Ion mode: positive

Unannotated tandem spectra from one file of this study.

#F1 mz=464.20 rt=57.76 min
	464.200 100.0
